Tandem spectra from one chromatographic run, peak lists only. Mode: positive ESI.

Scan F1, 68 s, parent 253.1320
x: 129.102; int: 59 | x: 135.094; int: 56 | x: 167.110; int: 123 | x: 177.891; int: 97 | x: 180.918; int: 61 | x: 183.918; int: 64 | x: 185.086; int: 61 | x: 186.007; int: 97 | x: 195.113; int: 214 | x: 198.926; int: 84 | x: 212.963; int: 114 | x: 216.940; int: 117 | x: 217.921; int: 81 | x: 230.926; int: 70 | x: 232.974; int: 84 | x: 234.104; int: 84 | x: 234.951; int: 1000 | x: 236.945; int: 64

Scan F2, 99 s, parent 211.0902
x: 72.048; int: 65 | x: 78.043; int: 82 | x: 84.963; int: 82 | x: 109.060; int: 82 | x: 114.048; int: 82 | x: 118.051; int: 75 | x: 131.064; int: 60 | x: 134.975; int: 97 | x: 142.984; int: 172 | x: 168.070; int: 1000 | x: 178.045; int: 80 | x: 181.076; int: 130 | x: 182.086; int: 65 | x: 183.094; int: 222 | x: 187.025; int: 57 | x: 189.044; int: 65 | x: 196.062; int: 242 | x: 198.071; int: 80

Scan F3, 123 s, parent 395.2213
x: 70.068; int: 138 | x: 110.073; int: 817 | x: 155.093; int: 708 | x: 203.093; int: 83 | x: 207.101; int: 82 | x: 211.141; int: 134 | x: 217.116; int: 581 | x: 220.110; int: 79 | x: 221.102; int: 163 | x: 235.123; int: 98 | x: 245.116; int: 183 | x: 249.099; int: 208 | x: 250.102; int: 97 | x: 266.122; int: 1000 | x: 267.125; int: 368 | x: 314.169; int: 75 | x: 328.140; int: 130 | x: 363.176; int: 163

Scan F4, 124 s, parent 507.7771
x: 70.067; int: 333 | x: 207.122; int: 272 | x: 208.104; int: 301 | x: 209.109; int: 265 | x: 217.118; int: 1000 | x: 218.125; int: 419 | x: 237.117; int: 287 | x: 266.126; int: 269 | x: 300.139; int: 276 | x: 314.171; int: 853 | x: 315.170; int: 280 | x: 328.176; int: 326 | x: 337.195; int: 373 | x: 346.149; int: 298 | x: 363.177; int: 380 | x: 364.183; int: 222 | x: 473.234; int: 229 | x: 474.207; int: 516

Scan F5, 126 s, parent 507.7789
x: 110.072; int: 278 | x: 191.080; int: 188 | x: 208.109; int: 183 | x: 217.119; int: 1000 | x: 235.117; int: 186 | x: 237.119; int: 305 | x: 246.123; int: 154 | x: 249.097; int: 153 | x: 266.125; int: 418 | x: 314.172; int: 557 | x: 315.173; int: 158 | x: 328.186; int: 178 | x: 345.164; int: 227 | x: 346.157; int: 216 | x: 363.177; int: 363 | x: 473.221; int: 214 | x: 474.208; int: 310 | x: 491.237; int: 185

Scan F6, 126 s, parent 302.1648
x: 70.070; int: 260 | x: 84.049; int: 249 | x: 91.053; int: 169 | x: 98.064; int: 223 | x: 101.072; int: 136 | x: 130.053; int: 319 | x: 136.075; int: 1000 | x: 147.081; int: 167 | x: 169.132; int: 633 | x: 170.139; int: 215 | x: 197.127; int: 331 | x: 212.145; int: 113 | x: 227.109; int: 271 | x: 231.112; int: 113 | x: 233.129; int: 788 | x: 234.133; int: 147 | x: 244.131; int: 271 | x: 261.122; int: 271

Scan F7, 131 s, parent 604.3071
x: 136.079; int: 378 | x: 169.137; int: 461 | x: 197.126; int: 497 | x: 217.137; int: 117 | x: 227.101; int: 337 | x: 229.123; int: 119 | x: 233.132; int: 720 | x: 243.139; int: 158 | x: 244.130; int: 1000 | x: 245.113; int: 249 | x: 261.123; int: 585 | x: 326.175; int: 526 | x: 327.182; int: 176 | x: 360.192; int: 313 | x: 407.191; int: 106 | x: 441.236; int: 210 | x: 461.241; int: 166 | x: 489.238; int: 251

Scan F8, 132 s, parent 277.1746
x: 70.067; int: 566 | x: 84.045; int: 293 | x: 130.048; int: 106 | x: 147.071; int: 163 | x: 151.126; int: 108 | x: 160.042; int: 95 | x: 167.151; int: 98 | x: 168.117; int: 108 | x: 169.019; int: 111 | x: 169.132; int: 493 | x: 183.148; int: 1000 | x: 194.028; int: 98 | x: 197.128; int: 133 | x: 211.147; int: 125 | x: 227.100; int: 157 | x: 229.166; int: 92 | x: 241.155; int: 127 | x: 244.125; int: 331

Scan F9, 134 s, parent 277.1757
x: 70.068; int: 255 | x: 84.047; int: 374 | x: 86.097; int: 255 | x: 119.044; int: 114 | x: 130.051; int: 326 | x: 147.077; int: 295 | x: 152.073; int: 121 | x: 169.133; int: 386 | x: 173.045; int: 129 | x: 183.148; int: 1000 | x: 184.151; int: 141 | x: 211.143; int: 626 | x: 212.140; int: 109 | x: 223.090; int: 104 | x: 227.105; int: 394 | x: 228.099; int: 164 | x: 244.124; int: 126 | x: 264.204; int: 136

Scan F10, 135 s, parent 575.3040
x: 70.067; int: 107 | x: 120.080; int: 339 | x: 198.123; int: 107 | x: 216.103; int: 125 | x: 217.133; int: 983 | x: 218.137; int: 213 | x: 226.119; int: 518 | x: 233.120; int: 120 | x: 234.122; int: 107 | x: 245.130; int: 542 | x: 246.131; int: 183 | x: 251.151; int: 123 | x: 314.132; int: 161 | x: 323.172; int: 193 | x: 331.166; int: 429 | x: 332.165; int: 115 | x: 428.216; int: 1000 | x: 575.310; int: 198

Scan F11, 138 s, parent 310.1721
x: 84.083; int: 197 | x: 104.054; int: 151 | x: 120.082; int: 287 | x: 129.102; int: 185 | x: 130.090; int: 256 | x: 137.079; int: 103 | x: 147.112; int: 508 | x: 153.057; int: 105 | x: 175.063; int: 113 | x: 192.071; int: 100 | x: 204.072; int: 105 | x: 213.100; int: 136 | x: 217.134; int: 354 | x: 226.153; int: 244 | x: 227.144; int: 172 | x: 244.166; int: 1000 | x: 245.136; int: 144 | x: 300.174; int: 261

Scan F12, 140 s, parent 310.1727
x: 70.068; int: 123 | x: 84.081; int: 103 | x: 104.053; int: 135 | x: 120.081; int: 109 | x: 129.104; int: 95 | x: 130.084; int: 134 | x: 147.115; int: 417 | x: 148.115; int: 60 | x: 158.097; int: 54 | x: 160.078; int: 72 | x: 181.130; int: 54 | x: 217.135; int: 527 | x: 218.137; int: 117 | x: 226.152; int: 161 | x: 227.140; int: 82 | x: 244.165; int: 1000 | x: 245.158; int: 95 | x: 300.172; int: 253

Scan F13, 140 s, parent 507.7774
x: 110.073; int: 179 | x: 181.099; int: 165 | x: 208.104; int: 210 | x: 211.143; int: 186 | x: 217.117; int: 1000 | x: 237.117; int: 208 | x: 263.137; int: 224 | x: 266.129; int: 384 | x: 296.159; int: 246 | x: 314.172; int: 358 | x: 315.174; int: 236 | x: 328.177; int: 410 | x: 345.166; int: 282 | x: 346.144; int: 193 | x: 363.175; int: 549 | x: 473.225; int: 165 | x: 474.219; int: 222 | x: 476.257; int: 189

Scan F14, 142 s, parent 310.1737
x: 70.068; int: 280 | x: 84.083; int: 209 | x: 98.063; int: 59 | x: 104.054; int: 329 | x: 120.082; int: 510 | x: 129.103; int: 171 | x: 130.086; int: 324 | x: 147.113; int: 482 | x: 148.114; int: 94 | x: 153.097; int: 62 | x: 209.130; int: 156 | x: 217.134; int: 481 | x: 218.139; int: 72 | x: 226.154; int: 283 | x: 227.138; int: 49 | x: 244.166; int: 1000 | x: 245.159; int: 78 | x: 300.169; int: 185

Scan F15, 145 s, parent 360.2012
x: 70.067; int: 182 | x: 86.097; int: 141 | x: 125.069; int: 81 | x: 132.088; int: 82 | x: 155.121; int: 66 | x: 183.122; int: 88 | x: 190.994; int: 69 | x: 201.113; int: 155 | x: 204.078; int: 75 | x: 208.098; int: 66 | x: 212.094; int: 77 | x: 213.110; int: 81 | x: 217.141; int: 92 | x: 229.155; int: 1000 | x: 242.119; int: 86 | x: 251.138; int: 75 | x: 269.136; int: 88 | x: 333.157; int: 75

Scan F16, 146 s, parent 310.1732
x: 70.067; int: 357 | x: 84.085; int: 403 | x: 104.053; int: 325 | x: 120.083; int: 551 | x: 147.115; int: 700 | x: 171.088; int: 145 | x: 194.055; int: 131 | x: 209.129; int: 173 | x: 211.088; int: 283 | x: 217.134; int: 686 | x: 218.138; int: 184 | x: 222.072; int: 134 | x: 222.157; int: 124 | x: 226.152; int: 205 | x: 227.130; int: 152 | x: 244.167; int: 1000 | x: 245.168; int: 230 | x: 300.168; int: 208

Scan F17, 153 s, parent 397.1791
x: 86.095; int: 263 | x: 207.037; int: 209 | x: 225.045; int: 193 | x: 242.086; int: 222 | x: 250.049; int: 307 | x: 259.103; int: 294 | x: 267.101; int: 177 | x: 268.071; int: 335 | x: 269.044; int: 171 | x: 273.105; int: 253 | x: 297.114; int: 1000 | x: 303.118; int: 196 | x: 324.119; int: 231 | x: 338.125; int: 165 | x: 341.137; int: 190 | x: 353.665; int: 187 | x: 365.112; int: 218 | x: 383.142; int: 180

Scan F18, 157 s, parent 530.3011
x: 70.067; int: 62 | x: 120.082; int: 87 | x: 127.092; int: 92 | x: 155.082; int: 418 | x: 173.095; int: 46 | x: 217.127; int: 98 | x: 229.156; int: 1000 | x: 230.149; int: 109 | x: 240.165; int: 47 | x: 245.134; int: 52 | x: 246.123; int: 58 | x: 286.177; int: 165 | x: 302.146; int: 49 | x: 376.217; int: 60 | x: 383.229; int: 148 | x: 384.233; int: 63 | x: 393.212; int: 53 | x: 397.674; int: 44

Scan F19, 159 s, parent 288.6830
x: 70.066; int: 269 | x: 95.063; int: 169 | x: 105.084; int: 108 | x: 107.060; int: 90 | x: 110.072; int: 694 | x: 116.069; int: 172 | x: 117.077; int: 90 | x: 127.046; int: 90 | x: 151.084; int: 98 | x: 156.076; int: 92 | x: 178.136; int: 1000 | x: 179.143; int: 111 | x: 184.113; int: 127 | x: 206.135; int: 333 | x: 223.156; int: 633 | x: 224.159; int: 277 | x: 251.153; int: 240 | x: 263.139; int: 90

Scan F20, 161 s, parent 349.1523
x: 150.100; int: 295 | x: 176.035; int: 346 | x: 204.105; int: 282 | x: 209.072; int: 468 | x: 212.087; int: 314 | x: 221.092; int: 1000 | x: 222.063; int: 353 | x: 228.102; int: 359 | x: 229.096; int: 282 | x: 230.099; int: 539 | x: 244.100; int: 603 | x: 253.096; int: 333 | x: 277.107; int: 494 | x: 283.072; int: 308 | x: 286.115; int: 481 | x: 300.141; int: 282 | x: 301.093; int: 314 | x: 344.128; int: 359

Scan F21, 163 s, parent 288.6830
x: 79.980; int: 32 | x: 86.101; int: 48 | x: 93.049; int: 101 | x: 95.062; int: 81 | x: 110.073; int: 1000 | x: 111.075; int: 89 | x: 116.073; int: 141 | x: 155.095; int: 47 | x: 166.064; int: 78 | x: 178.134; int: 525 | x: 179.144; int: 70 | x: 196.058; int: 32 | x: 206.133; int: 64 | x: 223.153; int: 354 | x: 224.157; int: 32 | x: 233.132; int: 37 | x: 251.151; int: 192 | x: 252.147; int: 44

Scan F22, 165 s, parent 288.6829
x: 70.068; int: 266 | x: 81.050; int: 72 | x: 87.103; int: 66 | x: 95.058; int: 142 | x: 110.073; int: 1000 | x: 111.075; int: 68 | x: 114.055; int: 76 | x: 116.076; int: 210 | x: 167.093; int: 68 | x: 178.134; int: 651 | x: 179.139; int: 142 | x: 181.110; int: 97 | x: 184.132; int: 72 | x: 206.129; int: 99 | x: 223.156; int: 602 | x: 228.135; int: 66 | x: 233.149; int: 72 | x: 254.097; int: 72

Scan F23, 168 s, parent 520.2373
x: 136.075; int: 241 | x: 230.045; int: 148 | x: 324.133; int: 140 | x: 345.674; int: 192 | x: 357.664; int: 142 | x: 360.152; int: 128 | x: 372.682; int: 250 | x: 382.192; int: 140 | x: 391.685; int: 387 | x: 392.185; int: 174 | x: 394.187; int: 259 | x: 394.697; int: 206 | x: 422.199; int: 209 | x: 430.189; int: 299 | x: 463.217; int: 285 | x: 467.771; int: 148 | x: 475.729; int: 1000 | x: 476.223; int: 579

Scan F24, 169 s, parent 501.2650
x: 70.066; int: 224 | x: 155.081; int: 309 | x: 183.152; int: 222 | x: 204.137; int: 128 | x: 213.086; int: 335 | x: 217.132; int: 199 | x: 229.098; int: 143 | x: 230.113; int: 1000 | x: 231.115; int: 93 | x: 233.132; int: 152 | x: 240.171; int: 128 | x: 245.132; int: 172 | x: 252.135; int: 140 | x: 261.126; int: 143 | x: 337.225; int: 237 | x: 338.231; int: 134 | x: 365.215; int: 115 | x: 408.193; int: 158

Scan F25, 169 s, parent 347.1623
x: 91.054; int: 818 | x: 107.053; int: 224 | x: 119.051; int: 422 | x: 136.077; int: 1000 | x: 196.085; int: 204 | x: 219.108; int: 297 | x: 225.103; int: 220 | x: 263.130; int: 358 | x: 267.111; int: 217 | x: 271.135; int: 348 | x: 272.135; int: 840 | x: 276.120; int: 326 | x: 295.143; int: 217 | x: 300.138; int: 371 | x: 310.147; int: 802 | x: 319.156; int: 351 | x: 323.137; int: 214 | x: 324.144; int: 457

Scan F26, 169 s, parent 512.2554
x: 119.052; int: 246 | x: 136.078; int: 808 | x: 137.079; int: 254 | x: 183.149; int: 258 | x: 213.084; int: 196 | x: 217.134; int: 1000 | x: 218.134; int: 379 | x: 230.112; int: 337 | x: 233.131; int: 454 | x: 245.125; int: 238 | x: 252.096; int: 192 | x: 261.130; int: 217 | x: 347.207; int: 188 | x: 359.206; int: 646 | x: 394.184; int: 250 | x: 405.219; int: 200 | x: 431.232; int: 200 | x: 502.256; int: 387

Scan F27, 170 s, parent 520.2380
x: 136.074; int: 239 | x: 301.148; int: 104 | x: 310.154; int: 216 | x: 319.150; int: 134 | x: 338.152; int: 110 | x: 372.681; int: 151 | x: 381.191; int: 99 | x: 391.684; int: 323 | x: 392.186; int: 189 | x: 394.195; int: 444 | x: 394.701; int: 211 | x: 395.187; int: 109 | x: 430.183; int: 161 | x: 463.219; int: 178 | x: 475.729; int: 1000 | x: 476.236; int: 390 | x: 476.736; int: 220 | x: 511.721; int: 177

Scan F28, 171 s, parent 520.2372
x: 272.130; int: 144 | x: 289.125; int: 153 | x: 310.150; int: 177 | x: 373.681; int: 181 | x: 381.192; int: 137 | x: 391.685; int: 681 | x: 392.179; int: 474 | x: 394.195; int: 295 | x: 394.702; int: 216 | x: 416.202; int: 153 | x: 422.714; int: 126 | x: 430.187; int: 281 | x: 430.682; int: 305 | x: 462.763; int: 149 | x: 463.217; int: 328 | x: 475.729; int: 1000 | x: 476.221; int: 651 | x: 512.222; int: 372

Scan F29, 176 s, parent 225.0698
x: 84.963; int: 35 | x: 128.054; int: 63 | x: 130.045; int: 49 | x: 150.036; int: 37 | x: 152.053; int: 127 | x: 158.057; int: 37 | x: 158.980; int: 34 | x: 170.048; int: 55 | x: 171.066; int: 46 | x: 172.969; int: 63 | x: 178.037; int: 38 | x: 179.060; int: 1000 | x: 180.063; int: 223 | x: 181.075; int: 46 | x: 191.957; int: 40 | x: 197.077; int: 68 | x: 198.071; int: 47 | x: 207.056; int: 282

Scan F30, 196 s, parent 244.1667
x: 144.084; int: 182 | x: 145.057; int: 218 | x: 146.065; int: 218 | x: 158.064; int: 158 | x: 159.066; int: 1000 | x: 161.108; int: 230 | x: 162.056; int: 206 | x: 172.078; int: 182 | x: 175.062; int: 327 | x: 177.101; int: 158 | x: 183.067; int: 388 | x: 184.099; int: 333 | x: 185.093; int: 176 | x: 186.094; int: 182 | x: 196.066; int: 182 | x: 198.080; int: 164 | x: 199.050; int: 188 | x: 242.152; int: 236

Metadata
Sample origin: Pseudomonas aeruginosa
Acquired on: microTOF LC
Preparation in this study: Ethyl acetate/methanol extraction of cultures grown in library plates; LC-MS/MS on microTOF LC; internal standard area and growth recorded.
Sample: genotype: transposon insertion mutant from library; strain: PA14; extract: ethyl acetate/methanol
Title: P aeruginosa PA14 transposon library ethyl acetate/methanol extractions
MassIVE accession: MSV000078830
